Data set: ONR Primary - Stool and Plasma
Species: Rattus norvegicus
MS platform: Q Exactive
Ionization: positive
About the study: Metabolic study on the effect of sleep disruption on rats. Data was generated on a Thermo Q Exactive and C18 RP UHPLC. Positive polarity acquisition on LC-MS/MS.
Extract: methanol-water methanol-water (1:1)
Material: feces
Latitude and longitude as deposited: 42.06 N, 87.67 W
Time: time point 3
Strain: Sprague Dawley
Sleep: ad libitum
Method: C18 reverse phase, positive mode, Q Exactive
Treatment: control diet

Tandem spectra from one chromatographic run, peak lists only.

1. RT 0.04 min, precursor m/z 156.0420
72.9377|35, 74.0970|16, 90.9481|13, 108.9586|4, 113.9639|49, 114.9664|4, 115.9641|3, 130.0629|9, 131.9743|33, 156.0420|100

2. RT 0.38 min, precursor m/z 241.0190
131.0189|100, 133.0345|16, 149.0294|40, 151.0448|10, 177.0242|83, 195.0347|20, 213.0242|73, 215.0398|10, 231.0347|45, 241.0189|22

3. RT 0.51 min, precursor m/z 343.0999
70.0658|11, 72.0813|9, 84.0810|7, 93.0715|5, 116.0711|10, 129.1022|13, 137.0270|5, 163.0152|6, 210.1352|19, 343.0994|100

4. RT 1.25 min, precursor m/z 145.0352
84.9602|13, 97.0081|8, 121.9662|4, 122.0194|100, 145.0350|5

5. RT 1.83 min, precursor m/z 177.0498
54.0501|5, 58.0659|12, 62.9825|8, 91.0550|6, 119.0497|24, 128.9504|7, 146.9617|15, 177.0501|100

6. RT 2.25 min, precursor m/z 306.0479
207.2633|7, 258.0439|26, 291.0238|19, 306.0472|100

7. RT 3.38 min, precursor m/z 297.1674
77.1113|3, 109.1012|4, 145.1018|4, 159.1155|4, 185.1354|4, 268.1040|8, 279.2103|6, 297.1670|100

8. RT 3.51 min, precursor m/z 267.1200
56.9654|5, 72.9822|5, 143.0858|7, 267.1200|100

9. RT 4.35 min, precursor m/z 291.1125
289.0969|100, 291.1125|76

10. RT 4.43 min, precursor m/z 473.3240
81.0704|12, 95.0860|8, 97.0643|7, 109.1013|10, 121.1019|8, 134.0446|10, 145.1016|8, 473.3304|100

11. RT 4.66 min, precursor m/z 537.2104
76.0234|6, 113.1291|6, 125.9359|7, 140.0203|6, 142.9383|14, 410.8650|9, 435.1054|8, 537.2096|100

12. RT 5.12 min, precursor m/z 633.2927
224.0593|12, 329.1186|24, 347.1272|100, 349.1433|60, 359.1279|18, 365.1381|33, 367.1536|33, 437.2634|11, 508.2084|20, 633.2988|16

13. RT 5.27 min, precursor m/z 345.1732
52.9710|11, 56.9655|32, 114.0414|15, 207.2409|22, 345.1701|100

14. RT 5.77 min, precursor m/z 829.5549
263.2203|4, 388.1936|5, 435.2487|15, 436.2506|18, 437.2631|100, 438.2654|10

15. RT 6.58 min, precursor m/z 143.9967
56.9656|15, 62.9298|8, 79.0184|100, 84.9602|68, 88.0237|92, 97.0291|7, 102.9707|17, 120.9810|13, 121.9663|49, 122.0194|20

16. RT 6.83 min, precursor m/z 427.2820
69.0702|6, 81.0704|8, 85.0288|9, 95.0858|12, 109.1018|10, 135.1176|7, 149.0959|6, 165.0912|11, 169.0779|6, 427.2797|100

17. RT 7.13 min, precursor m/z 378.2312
221.8228|4, 297.9937|4, 337.2050|34, 355.2152|100, 356.2202|5, 373.2256|22, 378.2317|8

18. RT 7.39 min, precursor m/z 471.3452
123.1166|5, 309.3648|5, 453.3297|10, 471.3449|100

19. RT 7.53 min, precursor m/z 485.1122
53.0414|3, 81.0703|4, 129.9371|5, 242.2812|4, 288.1052|5, 314.3448|4, 406.9632|5, 485.1123|100

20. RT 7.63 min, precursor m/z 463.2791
101.9903|6, 149.8827|7, 181.7858|5, 219.0488|6, 299.1955|34, 463.2783|100

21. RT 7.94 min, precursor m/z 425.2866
263.2363|6, 372.1207|6, 409.6783|7, 425.2883|100

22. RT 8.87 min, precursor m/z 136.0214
55.9351|5, 59.9580|3, 71.0740|3, 93.0698|4, 94.9011|4, 95.0610|6, 109.0765|7, 116.0759|8, 136.0215|100

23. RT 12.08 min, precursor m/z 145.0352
62.9298|10, 84.9603|47, 97.0081|9, 102.9706|12, 103.9560|5, 120.9810|7, 121.9664|53, 122.0194|100, 134.0125|3, 145.0353|5
